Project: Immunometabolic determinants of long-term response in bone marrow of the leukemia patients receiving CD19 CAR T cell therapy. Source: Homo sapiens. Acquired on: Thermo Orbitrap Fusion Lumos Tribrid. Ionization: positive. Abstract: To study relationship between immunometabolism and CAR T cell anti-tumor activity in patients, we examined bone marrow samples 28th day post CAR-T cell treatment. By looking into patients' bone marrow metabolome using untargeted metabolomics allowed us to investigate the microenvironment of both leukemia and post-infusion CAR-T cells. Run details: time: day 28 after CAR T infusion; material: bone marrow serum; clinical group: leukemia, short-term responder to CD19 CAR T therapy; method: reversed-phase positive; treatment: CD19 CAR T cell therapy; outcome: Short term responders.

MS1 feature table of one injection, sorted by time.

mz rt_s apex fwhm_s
397.3103 530 1.8e6 2
339.2682 530 1.4e6 2
506.2408 530 1.1e6 2
646.0312 531 5.6e6 2
172.1696 531 1.8e6 2
515.3665 531 1.3e6 6
480.2129 531 3.1e6 2
445.1776 531 2.7e6 3
537.3797 531 1.7e6 6
467.1592 531 1.2e6 3
720.5102 533 9.7e5 7
126.1364 533 9.6e5 114
282.2791 533 4.5e6 2
300.2900 533 2.4e6 2
471.3401 533 1.1e6 5
676.4842 534 1.5e6 7
632.4583 534 2.2e6 8
493.3534 534 1.1e6 5
149.0233 535 1.9e6 3
226.1228 535 1.8e6 2
177.0547 535 1.1e6 2
544.4056 536 3.2e6 8
588.4320 536 2.7e6 7
698.4790 536 1.2e6 6
412.3214 537 2.4e6 2
654.4530 537 1.2e6 7
372.3109 537 2.0e6 2
209.1536 538 4.0e6 5
100.5099 538 3.7e6 28
597.2710 538 1.2e6 3
632.9416 538 9.9e5 5
500.3794 539 4.1e6 7
566.4005 539 1.2e6 7
545.4092 539 9.6e5 8
588.9153 539 8.8e5 6
139.9879 540 5.2e6 23
286.1440 540 4.9e6 2
480.3449 540 1.5e6 21
610.4269 540 1.3e6 6
179.1067 540 1.0e6 6
456.3532 541 4.0e6 6
486.3451 541 1.1e6 7
464.3324 541 1.5e6 6
566.9024 541 9.1e5 5
209.1172 542 3.4e6 2
412.3271 542 2.7e6 7
251.1278 542 2.6e6 3
768.5389 542 1.7e6 2
237.1851 542 1.3e6 3
255.1955 542 1.1e6 3
420.3064 542 9.2e5 9
463.2328 543 5.7e6 3
593.3564 543 4.9e6 3
526.2647 543 3.4e6 3
460.2037 543 2.9e6 3
311.1854 543 2.9e6 2
398.3265 543 1.9e6 3
442.3193 543 1.1e6 7
544.3868 543 9.0e5 5
522.3742 543 8.9e5 5
327.0082 543 6.5e6 3
331.0022 543 2.1e6 3
822.5781 543 1.3e6 7
171.1379 543 1.2e6 4
727.5000 543 9.8e5 6
251.0002 543 8.8e5 3
446.2903 544 2.3e6 3
705.4861 544 9.1e5 8
778.5516 545 2.4e6 8
362.2174 545 1.8e6 11
172.1696 545 1.7e6 3
178.2871 545 1.5e6 5
683.4736 545 1.2e6 7
124.0869 545 9.0e5 11
112.0179 546 4.2e6 26
378.2404 546 3.5e6 3
734.5258 546 3.2e6 8
480.2127 546 1.7e6 2
262.2531 546 1.2e6 3
330.3367 546 1.4e6 3
691.5031 547 1.8e6 7
559.3925 547 1.8e6 8
661.4606 547 1.1e6 6
683.9754 547 9.0e5 6
639.4475 548 1.0e6 6
603.4183 548 9.0e5 14
690.4997 549 4.3e6 8
581.4057 549 1.3e6 7
194.1175 549 4.1e6 4
548.3712 550 1.1e6 14
646.4736 550 6.3e6 7
515.3663 550 3.5e6 6
285.0945 550 2.0e6 3
178.2888 550 1.7e6 4
617.4342 550 9.6e5 6
559.8942 550 9.4e5 8
537.3795 551 2.6e6 7
595.4215 551 1.1e6 6
602.4476 551 7.1e6 7
139.9879 551 6.7e6 13
